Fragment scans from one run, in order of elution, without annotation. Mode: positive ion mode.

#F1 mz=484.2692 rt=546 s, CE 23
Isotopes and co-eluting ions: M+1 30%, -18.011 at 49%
|| peak_mz || RA % ||
|| 484.275 || 100 ||
|| 399.178 || 7 ||
|| 177.112 || 6 ||
|| 327.200 || 6 ||
|| 133.086 || 6 ||
|| 467.357 || 6 ||
|| 97.038 || 6 ||
|| 234.947 || 5 ||
|| 95.127 || 5 ||
|| 190.913 || 5 ||

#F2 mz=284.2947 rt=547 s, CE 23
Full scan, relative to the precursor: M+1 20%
|| peak_mz || RA % ||
|| 284.295 || 100 ||

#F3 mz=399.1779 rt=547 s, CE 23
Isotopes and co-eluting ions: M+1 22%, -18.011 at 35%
|| peak_mz || RA % ||
|| 399.177 || 100 ||
|| 134.117 || 1 ||
|| 116.107 || 1 ||
|| 57.070 || 1 ||
|| 380.352 || 1 ||
|| 127.112 || 1 ||
|| 381.356 || 1 ||
|| 81.070 || 1 ||

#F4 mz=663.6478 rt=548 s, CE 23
|| peak_mz || RA % ||
|| 607.391 || 100 ||
|| 551.328 || 91 ||
|| 495.265 || 30 ||
|| 608.394 || 21 ||
|| 552.331 || 15 ||
|| 381.356 || 8 ||
|| 380.353 || 7 ||
|| 496.269 || 3 ||
|| 645.595 || 1 ||
|| 228.969 || 1 ||

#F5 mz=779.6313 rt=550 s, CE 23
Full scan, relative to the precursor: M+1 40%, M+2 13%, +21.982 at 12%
|| peak_mz || RA % ||
|| 184.073 || 100 ||
|| 779.629 || 25 ||
|| 202.089 || 1 ||
|| 655.620 || 1 ||
|| 228.965 || 1 ||
|| 185.078 || 1 ||

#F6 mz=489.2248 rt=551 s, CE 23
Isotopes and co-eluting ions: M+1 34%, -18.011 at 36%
|| peak_mz || RA % ||
|| 489.225 || 100 ||
|| 433.250 || 3 ||
|| 400.985 || 1 ||
|| 418.995 || 1 ||
|| 377.187 || 1 ||
|| 102.022 || 1 ||
|| 317.291 || 1 ||
|| 455.732 || 1 ||
|| 430.758 || 1 ||
|| 76.089 || 1 ||

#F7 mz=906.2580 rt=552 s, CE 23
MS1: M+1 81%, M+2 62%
|| peak_mz || RA % ||
|| 429.088 || 100 ||
|| 355.070 || 91 ||
|| 299.062 || 26 ||
|| 359.028 || 26 ||
|| 221.084 || 24 ||
|| 239.095 || 20 ||
|| 281.051 || 12 ||
|| 341.017 || 12 ||
|| 415.037 || 12 ||
|| 295.103 || 11 ||

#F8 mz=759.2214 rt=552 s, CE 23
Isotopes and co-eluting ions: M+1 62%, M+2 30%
|| peak_mz || RA % ||
|| 184.073 || 100 ||
|| 299.062 || 30 ||
|| 430.089 || 22 ||
|| 504.108 || 17 ||
|| 281.051 || 16 ||
|| 300.062 || 13 ||
|| 429.089 || 13 ||
|| 355.069 || 12 ||
|| 359.029 || 11 ||
|| 416.037 || 11 ||

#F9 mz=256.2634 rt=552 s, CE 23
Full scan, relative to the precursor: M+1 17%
|| peak_mz || RA % ||
|| 256.263 || 100 ||

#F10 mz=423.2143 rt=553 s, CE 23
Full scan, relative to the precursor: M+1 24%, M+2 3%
|| peak_mz || RA % ||
|| 423.214 || 100 ||
|| 228.966 || 2 ||
|| 89.060 || 2 ||
|| 137.096 || 1 ||
|| 105.141 || 1 ||
|| 258.938 || 1 ||
|| 260.139 || 1 ||
|| 116.124 || 1 ||

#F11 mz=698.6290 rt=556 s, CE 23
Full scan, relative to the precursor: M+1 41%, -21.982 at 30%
|| peak_mz || RA % ||
|| 698.623 || 100 ||
|| 202.078 || 4 ||
|| 102.128 || 2 ||
|| 221.085 || 1 ||
|| 481.425 || 1 ||
|| 295.103 || 1 ||
|| 228.969 || 1 ||
|| 394.263 || 1 ||
|| 369.121 || 1 ||
|| 260.205 || 1 ||

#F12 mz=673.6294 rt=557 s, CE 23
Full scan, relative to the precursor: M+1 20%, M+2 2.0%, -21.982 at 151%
|| peak_mz || RA % ||
|| 673.628 || 100 ||
|| 672.625 || 1 ||

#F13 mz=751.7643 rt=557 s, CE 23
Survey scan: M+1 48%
|| peak_mz || RA % ||
|| 184.073 || 100 ||
|| 88.112 || 22 ||
|| 362.278 || 17 ||
|| 361.274 || 16 ||
|| 202.089 || 11 ||
|| 390.280 || 7 ||
|| 387.292 || 6 ||
|| 90.892 || 5 ||
|| 180.867 || 5 ||
|| 720.532 || 5 ||

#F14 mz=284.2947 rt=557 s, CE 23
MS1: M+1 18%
|| peak_mz || RA % ||
|| 284.294 || 100 ||

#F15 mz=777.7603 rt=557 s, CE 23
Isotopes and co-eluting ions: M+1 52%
|| peak_mz || RA % ||
|| 184.073 || 100 ||
|| 102.128 || 65 ||
|| 592.539 || 23 ||
|| 228.964 || 9 ||
|| 185.077 || 7 ||
|| 387.290 || 6 ||
|| 197.203 || 5 ||
|| 203.104 || 5 ||
|| 593.538 || 5 ||
|| 153.973 || 5 ||

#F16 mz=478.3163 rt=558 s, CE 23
|| peak_mz || RA % ||
|| 165.008 || 100 ||
|| 242.766 || 95 ||
|| 315.786 || 94 ||
|| 339.341 || 94 ||
|| 70.945 || 92 ||
|| 85.864 || 91 ||
|| 281.817 || 90 ||
|| 338.826 || 80 ||

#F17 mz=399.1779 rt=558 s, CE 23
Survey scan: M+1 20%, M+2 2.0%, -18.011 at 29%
|| peak_mz || RA % ||
|| 399.178 || 100 ||
|| 134.118 || 2 ||
|| 116.107 || 1 ||
|| 380.351 || 1 ||
|| 381.356 || 1 ||
|| 57.070 || 1 ||

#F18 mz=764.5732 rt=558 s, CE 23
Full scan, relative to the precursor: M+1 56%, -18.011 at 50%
|| peak_mz || RA % ||
|| 102.128 || 100 ||
|| 663.453 || 28 ||
|| 184.074 || 19 ||
|| 607.390 || 11 ||
|| 387.291 || 9 ||
|| 500.395 || 5 ||
|| 85.101 || 5 ||
|| 185.077 || 4 ||
|| 467.373 || 4 ||
|| 244.094 || 3 ||

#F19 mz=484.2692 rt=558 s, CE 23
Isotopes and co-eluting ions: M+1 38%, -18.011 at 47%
|| peak_mz || RA % ||
|| 484.275 || 100 ||
|| 467.355 || 10 ||
|| 399.179 || 8 ||
|| 228.973 || 7 ||
|| 133.086 || 7 ||
|| 296.044 || 6 ||
|| 269.167 || 6 ||
|| 89.060 || 6 ||
|| 160.041 || 6 ||
|| 57.070 || 5 ||

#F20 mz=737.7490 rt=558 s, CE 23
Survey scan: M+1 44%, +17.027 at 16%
|| peak_mz || RA % ||
|| 184.073 || 100 ||
|| 202.089 || 55 ||
|| 361.275 || 42 ||
|| 429.312 || 29 ||
|| 492.848 || 26 ||
|| 478.984 || 25 ||
|| 518.831 || 24 ||

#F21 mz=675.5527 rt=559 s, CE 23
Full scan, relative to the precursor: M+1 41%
|| peak_mz || RA % ||
|| 675.552 || 100 ||
|| 264.268 || 1 ||

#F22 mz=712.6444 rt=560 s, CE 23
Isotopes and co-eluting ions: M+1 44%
|| peak_mz || RA % ||
|| 712.638 || 100 ||
|| 624.361 || 20 ||
|| 695.166 || 19 ||
|| 88.116 || 17 ||

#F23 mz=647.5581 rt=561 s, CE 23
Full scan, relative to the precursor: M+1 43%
|| peak_mz || RA % ||
|| 647.558 || 100 ||

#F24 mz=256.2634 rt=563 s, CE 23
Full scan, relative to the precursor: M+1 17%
|| peak_mz || RA % ||
|| 256.263 || 100 ||

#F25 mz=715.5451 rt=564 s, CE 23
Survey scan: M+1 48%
|| peak_mz || RA % ||
|| 647.558 || 100 ||
|| 715.545 || 66 ||
|| 363.287 || 15 ||
|| 90.977 || 6 ||
|| 228.967 || 6 ||
|| 329.241 || 5 ||
|| 585.734 || 4 ||
|| 207.777 || 4 ||
|| 595.872 || 4 ||
|| 514.438 || 4 ||

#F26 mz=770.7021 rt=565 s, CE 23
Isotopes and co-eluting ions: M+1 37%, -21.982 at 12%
|| peak_mz || RA % ||
|| 184.073 || 100 ||
|| 102.128 || 42 ||
|| 228.965 || 21 ||
|| 340.704 || 11 ||
|| 208.000 || 11 ||
|| 389.122 || 11 ||
|| 315.880 || 10 ||

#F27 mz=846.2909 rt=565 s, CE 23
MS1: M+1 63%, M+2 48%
|| peak_mz || RA % ||
|| 295.103 || 100 ||
|| 239.095 || 92 ||
|| 221.084 || 84 ||
|| 369.122 || 81 ||
|| 184.073 || 47 ||
|| 225.043 || 35 ||
|| 299.062 || 35 ||
|| 149.045 || 16 ||
|| 313.113 || 14 ||
|| 281.050 || 12 ||

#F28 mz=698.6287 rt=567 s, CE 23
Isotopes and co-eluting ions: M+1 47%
|| peak_mz || RA % ||
|| 698.637 || 100 ||
|| 102.128 || 38 ||
|| 509.457 || 35 ||
|| 680.676 || 33 ||
|| 537.488 || 27 ||
|| 239.095 || 17 ||
|| 369.122 || 17 ||
|| 481.423 || 15 ||
|| 673.591 || 14 ||
|| 240.136 || 14 ||

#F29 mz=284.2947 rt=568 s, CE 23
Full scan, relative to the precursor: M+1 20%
|| peak_mz || RA % ||
|| 284.294 || 100 ||

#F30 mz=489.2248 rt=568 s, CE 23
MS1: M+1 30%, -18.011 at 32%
|| peak_mz || RA % ||
|| 489.225 || 100 ||
|| 377.188 || 4 ||
|| 433.252 || 3 ||
|| 202.089 || 2 ||
|| 228.963 || 2 ||
|| 310.201 || 1 ||
|| 419.451 || 1 ||
|| 82.888 || 1 ||
|| 347.341 || 1 ||
|| 215.759 || 1 ||

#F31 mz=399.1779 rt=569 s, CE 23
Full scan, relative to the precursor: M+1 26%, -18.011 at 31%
|| peak_mz || RA % ||
|| 399.177 || 100 ||
|| 134.117 || 2 ||
|| 116.107 || 1 ||
|| 380.353 || 1 ||
|| 57.070 || 1 ||
|| 127.112 || 1 ||

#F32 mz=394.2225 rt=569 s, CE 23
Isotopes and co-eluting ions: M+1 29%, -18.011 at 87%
|| peak_mz || RA % ||
|| 373.798 || 100 ||
|| 116.043 || 99 ||
|| 232.169 || 94 ||
|| 96.904 || 92 ||
|| 87.100 || 86 ||

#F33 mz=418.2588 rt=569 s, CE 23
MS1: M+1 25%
|| peak_mz || RA % ||
|| 202.243 || 100 ||
|| 144.928 || 96 ||
|| 418.260 || 91 ||
|| 230.150 || 91 ||

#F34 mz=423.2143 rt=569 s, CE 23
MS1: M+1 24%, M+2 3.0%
|| peak_mz || RA % ||
|| 423.214 || 100 ||
|| 202.077 || 7 ||
|| 313.123 || 1 ||
|| 135.073 || 1 ||
|| 181.036 || 1 ||

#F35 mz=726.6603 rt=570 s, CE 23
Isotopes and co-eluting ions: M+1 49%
|| peak_mz || RA % ||
|| 363.290 || 100 ||
|| 202.078 || 94 ||
|| 726.651 || 92 ||
|| 102.128 || 81 ||
|| 364.263 || 26 ||
|| 700.304 || 23 ||
|| 82.043 || 17 ||
|| 183.953 || 17 ||

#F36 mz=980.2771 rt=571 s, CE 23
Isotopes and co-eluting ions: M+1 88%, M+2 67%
|| peak_mz || RA % ||
|| 429.089 || 100 ||
|| 355.070 || 91 ||
|| 299.062 || 79 ||
|| 359.028 || 40 ||
|| 281.051 || 39 ||
|| 221.084 || 32 ||
|| 503.108 || 31 ||
|| 415.036 || 30 ||
|| 239.095 || 29 ||
|| 225.043 || 21 ||

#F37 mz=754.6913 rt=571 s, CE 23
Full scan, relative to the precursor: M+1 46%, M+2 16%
|| peak_mz || RA % ||
|| 102.128 || 100 ||
|| 202.078 || 87 ||
|| 184.073 || 38 ||
|| 363.289 || 22 ||
|| 228.965 || 22 ||
|| 686.637 || 21 ||
|| 402.269 || 14 ||
|| 695.455 || 14 ||
|| 391.320 || 13 ||

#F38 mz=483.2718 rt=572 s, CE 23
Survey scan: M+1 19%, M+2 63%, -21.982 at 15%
|| peak_mz || RA % ||
|| 467.359 || 100 ||
|| 133.086 || 98 ||
|| 89.060 || 67 ||
|| 399.179 || 67 ||
|| 228.968 || 58 ||
|| 124.164 || 58 ||
|| 406.101 || 57 ||
|| 90.029 || 56 ||
|| 281.788 || 55 ||
|| 398.104 || 53 ||

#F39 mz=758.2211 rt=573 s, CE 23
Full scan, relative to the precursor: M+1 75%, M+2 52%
|| peak_mz || RA % ||
|| 184.073 || 100 ||
|| 299.061 || 35 ||
|| 300.062 || 27 ||
|| 430.087 || 26 ||
|| 504.108 || 26 ||
|| 429.088 || 21 ||
|| 355.070 || 18 ||
|| 281.051 || 17 ||
|| 416.038 || 15 ||
|| 359.029 || 14 ||

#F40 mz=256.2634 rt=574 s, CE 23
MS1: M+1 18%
|| peak_mz || RA % ||
|| 256.263 || 100 ||

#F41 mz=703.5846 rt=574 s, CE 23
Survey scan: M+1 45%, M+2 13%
|| peak_mz || RA % ||
|| 703.583 || 100 ||
|| 184.073 || 2 ||

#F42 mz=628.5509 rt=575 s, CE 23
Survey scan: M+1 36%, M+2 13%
|| peak_mz || RA % ||
|| 75.472 || 100 ||
|| 102.747 || 96 ||
|| 95.467 || 92 ||
|| 87.717 || 91 ||
|| 169.430 || 91 ||
|| 85.731 || 89 ||
|| 84.132 || 82 ||
|| 73.789 || 79 ||

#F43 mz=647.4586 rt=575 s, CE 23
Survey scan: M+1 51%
|| peak_mz || RA % ||
|| 647.458 || 100 ||
|| 441.290 || 1 ||

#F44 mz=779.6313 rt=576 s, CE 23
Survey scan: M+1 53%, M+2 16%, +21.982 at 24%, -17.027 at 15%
|| peak_mz || RA % ||
|| 184.073 || 100 ||
|| 779.630 || 22 ||
|| 202.089 || 2 ||
|| 740.156 || 2 ||
|| 334.711 || 2 ||
|| 105.852 || 1 ||
|| 549.100 || 1 ||
|| 499.302 || 1 ||

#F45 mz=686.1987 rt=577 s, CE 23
|| peak_mz || RA % ||
|| 431.086 || 100 ||
|| 429.088 || 49 ||
|| 355.070 || 37 ||
|| 430.088 || 36 ||
|| 357.068 || 31 ||
|| 361.024 || 28 ||
|| 356.070 || 17 ||
|| 686.200 || 17 ||
|| 239.095 || 16 ||
|| 359.029 || 16 ||

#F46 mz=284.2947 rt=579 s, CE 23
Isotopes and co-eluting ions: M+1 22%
|| peak_mz || RA % ||
|| 284.295 || 100 ||

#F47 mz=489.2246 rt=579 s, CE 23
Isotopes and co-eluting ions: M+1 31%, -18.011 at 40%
|| peak_mz || RA % ||
|| 489.225 || 100 ||
|| 433.251 || 3 ||
|| 377.189 || 2 ||
|| 202.089 || 2 ||
|| 228.965 || 2 ||
|| 418.994 || 1 ||
|| 439.352 || 1 ||
|| 163.206 || 1 ||
|| 59.897 || 1 ||
|| 241.029 || 1 ||

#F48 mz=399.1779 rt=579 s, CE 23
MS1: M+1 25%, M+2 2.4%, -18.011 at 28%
|| peak_mz || RA % ||
|| 399.177 || 100 ||
|| 116.107 || 2 ||
|| 381.356 || 1 ||
|| 134.118 || 1 ||
|| 380.352 || 1 ||
|| 57.070 || 1 ||
|| 155.143 || 1 ||
|| 128.115 || 1 ||
|| 98.097 || 1 ||

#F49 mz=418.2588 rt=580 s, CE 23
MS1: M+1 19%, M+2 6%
|| peak_mz || RA % ||
|| 228.967 || 100 ||
|| 121.112 || 61 ||
|| 87.906 || 59 ||
|| 147.996 || 58 ||

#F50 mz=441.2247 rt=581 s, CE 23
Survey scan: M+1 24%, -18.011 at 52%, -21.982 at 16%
|| peak_mz || RA % ||
|| 441.224 || 100 ||
|| 228.964 || 1 ||
|| 186.089 || 1 ||
|| 429.986 || 1 ||
|| 134.925 || 1 ||
|| 83.079 || 1 ||
|| 437.958 || 1 ||
|| 119.077 || 1 ||
|| 374.650 || 1 ||
|| 306.145 || 1 ||

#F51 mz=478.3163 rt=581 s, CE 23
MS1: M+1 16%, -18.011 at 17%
|| peak_mz || RA % ||
|| 228.968 || 100 ||
|| 248.893 || 54 ||
|| 182.200 || 51 ||
|| 410.264 || 49 ||
|| 57.955 || 45 ||
|| 108.897 || 44 ||
|| 178.088 || 43 ||

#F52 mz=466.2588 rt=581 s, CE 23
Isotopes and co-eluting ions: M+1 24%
|| peak_mz || RA % ||
|| 162.125 || 100 ||
|| 310.802 || 86 ||
|| 143.114 || 82 ||

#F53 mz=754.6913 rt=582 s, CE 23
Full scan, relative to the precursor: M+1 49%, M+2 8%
|| peak_mz || RA % ||
|| 102.128 || 100 ||
|| 184.074 || 45 ||
|| 363.289 || 39 ||
|| 228.966 || 37 ||
|| 695.461 || 23 ||
|| 189.219 || 18 ||
|| 519.800 || 18 ||
|| 379.136 || 17 ||
|| 624.354 || 17 ||
|| 431.908 || 17 ||

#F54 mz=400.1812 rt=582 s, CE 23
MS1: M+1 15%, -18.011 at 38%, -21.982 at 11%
|| peak_mz || RA % ||
|| 400.181 || 100 ||
|| 202.090 || 3 ||
|| 251.082 || 2 ||
|| 134.118 || 2 ||
|| 194.837 || 2 ||
|| 206.145 || 1 ||
|| 284.071 || 1 ||
|| 207.165 || 1 ||
|| 64.017 || 1 ||

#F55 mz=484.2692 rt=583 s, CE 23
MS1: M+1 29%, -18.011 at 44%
|| peak_mz || RA % ||
|| 484.275 || 100 ||
|| 467.357 || 9 ||
|| 228.963 || 8 ||
|| 133.086 || 7 ||
|| 89.060 || 7 ||
|| 322.803 || 5 ||
|| 339.307 || 5 ||
|| 98.908 || 5 ||
|| 236.095 || 5 ||
|| 193.115 || 5 ||

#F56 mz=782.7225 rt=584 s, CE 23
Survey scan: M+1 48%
|| peak_mz || RA % ||
|| 102.128 || 100 ||
|| 723.492 || 43 ||
|| 184.073 || 37 ||
|| 599.500 || 25 ||
|| 597.568 || 19 ||
|| 146.982 || 11 ||
|| 419.162 || 11 ||
|| 375.198 || 10 ||
|| 740.721 || 10 ||
|| 96.931 || 10 ||

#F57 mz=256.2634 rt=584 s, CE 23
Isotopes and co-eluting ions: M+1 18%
|| peak_mz || RA % ||
|| 256.263 || 100 ||

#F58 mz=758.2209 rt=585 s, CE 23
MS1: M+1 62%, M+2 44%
|| peak_mz || RA % ||
|| 299.062 || 100 ||
|| 184.073 || 87 ||
|| 429.088 || 70 ||
|| 503.107 || 69 ||
|| 281.051 || 54 ||
|| 415.037 || 53 ||
|| 355.070 || 46 ||
|| 359.028 || 39 ||
|| 221.085 || 21 ||
|| 239.095 || 19 ||

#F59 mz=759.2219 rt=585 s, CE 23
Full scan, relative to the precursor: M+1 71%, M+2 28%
|| peak_mz || RA % ||
|| 184.073 || 100 ||
|| 299.062 || 30 ||
|| 504.108 || 24 ||
|| 300.063 || 21 ||
|| 355.069 || 20 ||
|| 429.090 || 16 ||
|| 430.090 || 15 ||
|| 281.051 || 14 ||
|| 356.071 || 13 ||
|| 359.029 || 11 ||

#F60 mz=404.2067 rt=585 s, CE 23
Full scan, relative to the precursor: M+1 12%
|| peak_mz || RA % ||
|| 202.078 || 100 ||
|| 322.816 || 19 ||
|| 344.084 || 18 ||
|| 61.931 || 18 ||
|| 178.022 || 17 ||

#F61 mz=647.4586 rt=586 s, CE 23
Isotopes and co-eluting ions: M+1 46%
|| peak_mz || RA % ||
|| 647.458 || 100 ||
|| 202.078 || 3 ||
|| 228.961 || 2 ||
|| 133.086 || 1 ||
|| 228.973 || 1 ||
|| 119.931 || 1 ||
|| 503.771 || 1 ||
|| 293.338 || 1 ||
|| 440.250 || 1 ||
|| 328.031 || 1 ||

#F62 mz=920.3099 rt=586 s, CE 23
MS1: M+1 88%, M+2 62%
|| peak_mz || RA % ||
|| 295.103 || 100 ||
|| 221.084 || 96 ||
|| 239.095 || 70 ||
|| 369.122 || 70 ||
|| 299.062 || 35 ||
|| 225.043 || 31 ||
|| 281.051 || 26 ||
|| 149.045 || 19 ||
|| 202.078 || 17 ||
|| 355.070 || 12 ||

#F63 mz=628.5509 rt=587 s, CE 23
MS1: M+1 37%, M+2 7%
|| peak_mz || RA % ||
|| 610.592 || 100 ||
|| 202.078 || 98 ||
|| 228.967 || 31 ||
|| 415.253 || 19 ||
|| 132.901 || 19 ||
|| 118.038 || 17 ||
|| 318.845 || 17 ||
|| 150.039 || 16 ||

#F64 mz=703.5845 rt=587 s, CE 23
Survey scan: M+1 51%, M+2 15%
|| peak_mz || RA % ||
|| 703.584 || 100 ||
|| 184.073 || 2 ||
|| 202.078 || 1 ||

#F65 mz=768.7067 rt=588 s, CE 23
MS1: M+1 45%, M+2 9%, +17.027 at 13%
|| peak_mz || RA % ||
|| 88.112 || 100 ||
|| 184.074 || 59 ||
|| 391.320 || 34 ||
|| 202.089 || 26 ||
|| 585.485 || 24 ||
|| 467.374 || 18 ||
|| 470.923 || 17 ||
|| 417.204 || 15 ||
|| 675.161 || 14 ||
|| 746.553 || 14 ||

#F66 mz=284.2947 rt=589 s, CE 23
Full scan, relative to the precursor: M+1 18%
|| peak_mz || RA % ||
|| 284.295 || 100 ||

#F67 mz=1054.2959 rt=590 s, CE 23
|| peak_mz || RA % ||
|| 355.070 || 100 ||
|| 299.062 || 41 ||
|| 429.089 || 39 ||
|| 221.084 || 30 ||
|| 281.051 || 26 ||
|| 239.095 || 23 ||
|| 415.037 || 21 ||
|| 359.028 || 20 ||
|| 225.043 || 13 ||
|| 503.107 || 13 ||

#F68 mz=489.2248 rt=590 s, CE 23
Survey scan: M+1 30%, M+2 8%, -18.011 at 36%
|| peak_mz || RA % ||
|| 489.225 || 100 ||
|| 433.251 || 2 ||
|| 377.187 || 2 ||
|| 151.882 || 1 ||
|| 311.187 || 1 ||
|| 161.844 || 1 ||
|| 391.920 || 1 ||

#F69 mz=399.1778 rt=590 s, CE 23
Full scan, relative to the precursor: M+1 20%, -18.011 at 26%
|| peak_mz || RA % ||
|| 399.177 || 100 ||
|| 134.117 || 1 ||
|| 116.107 || 1 ||
|| 380.353 || 1 ||
|| 381.356 || 1 ||
|| 81.070 || 1 ||
|| 127.111 || 1 ||

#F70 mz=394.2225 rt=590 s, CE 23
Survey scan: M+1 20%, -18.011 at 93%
|| peak_mz || RA % ||
|| 98.926 || 100 ||
|| 59.973 || 92 ||
|| 117.081 || 90 ||
|| 304.276 || 87 ||
|| 118.972 || 86 ||
|| 162.969 || 82 ||

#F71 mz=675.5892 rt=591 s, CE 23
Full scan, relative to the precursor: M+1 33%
|| peak_mz || RA % ||
|| 675.589 || 100 ||
|| 228.963 || 2 ||
|| 297.232 || 1 ||
|| 74.909 || 1 ||
|| 84.033 || 1 ||
|| 426.930 || 1 ||
|| 118.889 || 1 ||
|| 70.997 || 1 ||

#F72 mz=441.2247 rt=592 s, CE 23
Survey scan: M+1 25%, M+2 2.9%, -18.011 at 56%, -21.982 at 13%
|| peak_mz || RA % ||
|| 441.224 || 100 ||
|| 103.023 || 1 ||
|| 116.073 || 1 ||
|| 99.977 || 1 ||
|| 70.902 || 1 ||
|| 136.015 || 1 ||
|| 120.906 || 1 ||
|| 375.823 || 1 ||

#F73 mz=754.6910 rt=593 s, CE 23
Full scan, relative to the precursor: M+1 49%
|| peak_mz || RA % ||
|| 102.128 || 100 ||
|| 184.074 || 58 ||
|| 363.290 || 50 ||
|| 202.089 || 30 ||
|| 228.964 || 21 ||
|| 391.323 || 20 ||
|| 197.925 || 19 ||
|| 237.056 || 19 ||
|| 80.948 || 19 ||
|| 129.895 || 18 ||

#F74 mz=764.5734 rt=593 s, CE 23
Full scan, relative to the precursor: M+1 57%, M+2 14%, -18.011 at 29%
|| peak_mz || RA % ||
|| 102.128 || 100 ||
|| 663.454 || 20 ||
|| 607.392 || 16 ||
|| 184.073 || 12 ||
|| 387.290 || 11 ||
|| 228.962 || 4 ||
|| 551.328 || 3 ||
|| 491.373 || 3 ||
|| 228.974 || 3 ||
|| 107.967 || 2 ||

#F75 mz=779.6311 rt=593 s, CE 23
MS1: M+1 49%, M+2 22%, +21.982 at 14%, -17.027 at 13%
|| peak_mz || RA % ||
|| 184.073 || 100 ||
|| 779.630 || 24 ||
|| 572.972 || 3 ||
|| 624.354 || 2 ||
|| 670.411 || 2 ||
|| 431.404 || 2 ||
|| 216.971 || 2 ||
|| 160.089 || 2 ||
|| 663.552 || 2 ||
|| 160.097 || 2 ||

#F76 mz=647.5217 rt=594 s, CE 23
|| peak_mz || RA % ||
|| 441.291 || 100 ||

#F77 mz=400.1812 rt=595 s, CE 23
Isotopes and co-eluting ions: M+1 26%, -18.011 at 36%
|| peak_mz || RA % ||
|| 400.181 || 100 ||
|| 136.113 || 1 ||
|| 178.196 || 1 ||

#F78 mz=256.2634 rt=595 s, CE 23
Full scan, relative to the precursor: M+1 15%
|| peak_mz || RA % ||
|| 256.263 || 100 ||

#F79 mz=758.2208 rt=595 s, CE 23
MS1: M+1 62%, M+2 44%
|| peak_mz || RA % ||
|| 299.061 || 100 ||
|| 184.073 || 84 ||
|| 429.089 || 64 ||
|| 503.107 || 63 ||
|| 355.070 || 51 ||
|| 281.051 || 51 ||
|| 415.036 || 49 ||
|| 359.028 || 44 ||
|| 221.085 || 22 ||
|| 239.095 || 19 ||

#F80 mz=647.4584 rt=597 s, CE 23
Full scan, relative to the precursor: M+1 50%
|| peak_mz || RA % ||
|| 647.458 || 100 ||
|| 441.291 || 1 ||

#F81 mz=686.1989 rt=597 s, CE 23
|| peak_mz || RA % ||
|| 431.087 || 100 ||
|| 429.088 || 55 ||
|| 430.091 || 37 ||
|| 357.068 || 28 ||
|| 359.029 || 24 ||
|| 361.027 || 24 ||
|| 355.071 || 24 ||
|| 360.030 || 16 ||
|| 686.200 || 14 ||
|| 239.095 || 13 ||

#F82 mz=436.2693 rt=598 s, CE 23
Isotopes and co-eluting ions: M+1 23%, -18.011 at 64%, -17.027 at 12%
|| peak_mz || RA % ||
|| 228.964 || 100 ||
|| 236.270 || 63 ||
|| 90.101 || 57 ||
|| 281.238 || 57 ||
|| 258.083 || 57 ||
|| 137.954 || 54 ||
|| 232.772 || 54 ||

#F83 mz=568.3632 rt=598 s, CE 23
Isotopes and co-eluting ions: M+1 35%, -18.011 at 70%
|| peak_mz || RA % ||
|| 483.271 || 100 ||
|| 92.999 || 58 ||
|| 265.279 || 54 ||
|| 522.765 || 54 ||
|| 411.274 || 52 ||

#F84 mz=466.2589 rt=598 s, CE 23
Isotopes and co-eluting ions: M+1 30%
|| peak_mz || RA % ||
|| 174.848 || 100 ||
|| 64.003 || 91 ||
|| 447.386 || 90 ||
|| 153.964 || 87 ||
|| 243.837 || 81 ||
|| 87.108 || 79 ||

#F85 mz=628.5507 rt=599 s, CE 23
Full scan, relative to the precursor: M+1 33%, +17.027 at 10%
|| peak_mz || RA % ||
|| 131.129 || 100 ||
|| 360.770 || 89 ||
|| 394.100 || 79 ||
|| 71.024 || 74 ||
|| 622.828 || 73 ||
|| 389.174 || 72 ||
|| 349.002 || 70 ||
|| 184.231 || 63 ||

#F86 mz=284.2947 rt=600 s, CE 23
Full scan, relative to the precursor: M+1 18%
|| peak_mz || RA % ||
|| 284.294 || 100 ||

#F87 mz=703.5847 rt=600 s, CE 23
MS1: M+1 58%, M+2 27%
|| peak_mz || RA % ||
|| 703.583 || 100 ||
|| 184.073 || 7 ||
|| 202.077 || 5 ||
|| 203.081 || 1 ||
|| 282.793 || 1 ||
|| 371.939 || 1 ||
|| 515.485 || 1 ||
|| 222.238 || 1 ||

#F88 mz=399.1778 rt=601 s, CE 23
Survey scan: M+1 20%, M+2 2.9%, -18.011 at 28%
|| peak_mz || RA % ||
|| 399.178 || 100 ||
|| 202.078 || 2 ||
|| 116.107 || 1 ||
|| 134.117 || 1 ||
|| 380.353 || 1 ||
|| 381.356 || 1 ||
|| 57.070 || 1 ||
|| 127.112 || 1 ||

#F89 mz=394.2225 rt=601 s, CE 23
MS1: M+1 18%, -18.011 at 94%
|| peak_mz || RA % ||
|| 202.078 || 100 ||
|| 228.961 || 17 ||
|| 77.083 || 15 ||
|| 151.859 || 14 ||
|| 216.881 || 13 ||

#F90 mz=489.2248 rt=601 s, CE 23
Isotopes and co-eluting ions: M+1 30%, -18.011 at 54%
|| peak_mz || RA % ||
|| 489.226 || 100 ||
|| 202.078 || 5 ||
|| 433.251 || 3 ||
|| 377.188 || 2 ||
|| 371.972 || 1 ||
|| 234.817 || 1 ||
|| 332.702 || 1 ||
|| 133.135 || 1 ||
|| 134.899 || 1 ||
|| 176.942 || 1 ||

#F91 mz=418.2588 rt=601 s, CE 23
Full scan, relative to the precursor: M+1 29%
|| peak_mz || RA % ||
|| 202.078 || 100 ||
|| 228.966 || 37 ||
|| 124.147 || 17 ||
|| 215.167 || 16 ||
|| 63.886 || 16 ||
|| 330.949 || 16 ||
|| 75.010 || 16 ||
|| 313.308 || 15 ||
|| 249.025 || 15 ||

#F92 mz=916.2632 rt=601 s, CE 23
|| peak_mz || RA % ||
|| 355.070 || 100 ||
|| 202.078 || 43 ||
|| 429.089 || 43 ||
|| 299.062 || 33 ||
|| 371.102 || 32 ||
|| 281.051 || 25 ||
|| 223.064 || 25 ||
|| 356.072 || 24 ||
|| 359.029 || 20 ||
|| 430.091 || 18 ||

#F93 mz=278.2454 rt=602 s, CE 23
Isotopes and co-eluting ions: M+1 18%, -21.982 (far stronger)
|| peak_mz || RA % ||
|| 278.245 || 100 ||
|| 202.078 || 79 ||
|| 60.905 || 15 ||
|| 95.033 || 15 ||
|| 184.826 || 15 ||
|| 195.811 || 14 ||
|| 199.006 || 14 ||
|| 167.965 || 13 ||
|| 52.941 || 13 ||

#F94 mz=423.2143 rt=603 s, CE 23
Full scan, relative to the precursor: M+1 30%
|| peak_mz || RA % ||
|| 423.214 || 100 ||
|| 202.078 || 6 ||
|| 228.964 || 2 ||
|| 129.985 || 1 ||
|| 393.382 || 1 ||
|| 276.702 || 1 ||
|| 93.010 || 1 ||
|| 399.788 || 1 ||

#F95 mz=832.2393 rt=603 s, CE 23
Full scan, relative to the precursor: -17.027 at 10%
|| peak_mz || RA % ||
|| 355.070 || 100 ||
|| 184.073 || 68 ||
|| 202.078 || 38 ||
|| 299.063 || 24 ||
|| 281.052 || 17 ||
|| 429.090 || 15 ||
|| 415.037 || 14 ||
|| 221.085 || 14 ||
|| 503.108 || 8 ||
|| 228.970 || 8 ||

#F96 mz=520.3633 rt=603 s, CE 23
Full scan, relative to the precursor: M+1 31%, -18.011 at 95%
|| peak_mz || RA % ||
|| 202.078 || 100 ||
|| 516.527 || 18 ||
|| 225.829 || 16 ||
|| 233.934 || 15 ||
|| 172.828 || 15 ||
|| 57.074 || 14 ||
|| 212.792 || 14 ||
|| 104.941 || 14 ||

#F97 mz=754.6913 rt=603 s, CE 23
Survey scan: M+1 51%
|| peak_mz || RA % ||
|| 102.128 || 100 ||
|| 228.965 || 45 ||
|| 184.074 || 38 ||
|| 622.367 || 27 ||
|| 122.134 || 24 ||
|| 112.114 || 23 ||
|| 435.915 || 23 ||

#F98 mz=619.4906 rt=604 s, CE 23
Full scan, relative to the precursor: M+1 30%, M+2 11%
|| peak_mz || RA % ||
|| 619.489 || 100 ||
|| 339.791 || 1 ||

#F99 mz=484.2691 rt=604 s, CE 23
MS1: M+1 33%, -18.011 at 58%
|| peak_mz || RA % ||
|| 484.275 || 100 ||
|| 133.086 || 10 ||
|| 399.179 || 9 ||
|| 228.970 || 7 ||
|| 89.060 || 7 ||
|| 467.361 || 7 ||
|| 177.112 || 6 ||
|| 107.967 || 5 ||
|| 415.298 || 5 ||
|| 443.360 || 5 ||

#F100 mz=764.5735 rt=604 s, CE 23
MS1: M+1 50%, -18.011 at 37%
|| peak_mz || RA % ||
|| 102.128 || 100 ||
|| 663.453 || 25 ||
|| 184.074 || 10 ||
|| 607.391 || 10 ||
|| 228.969 || 5 ||
|| 500.394 || 4 ||
|| 387.289 || 4 ||
|| 575.508 || 3 ||
|| 459.666 || 3 ||
|| 80.948 || 3 ||

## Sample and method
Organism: Homo sapiens
Acquired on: Thermo Orbitrap Exploris 240
Material: cultured fibroblast cells
Time: 48 hours post infection
Strain: HFF-hTERT fibroblasts
Treatment: mock infection
This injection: chromatography: Reversed phase; Phenomenex Kinetex C18 (100 x 2.1mm,2.6um); infection status: Uninfected
Dataset: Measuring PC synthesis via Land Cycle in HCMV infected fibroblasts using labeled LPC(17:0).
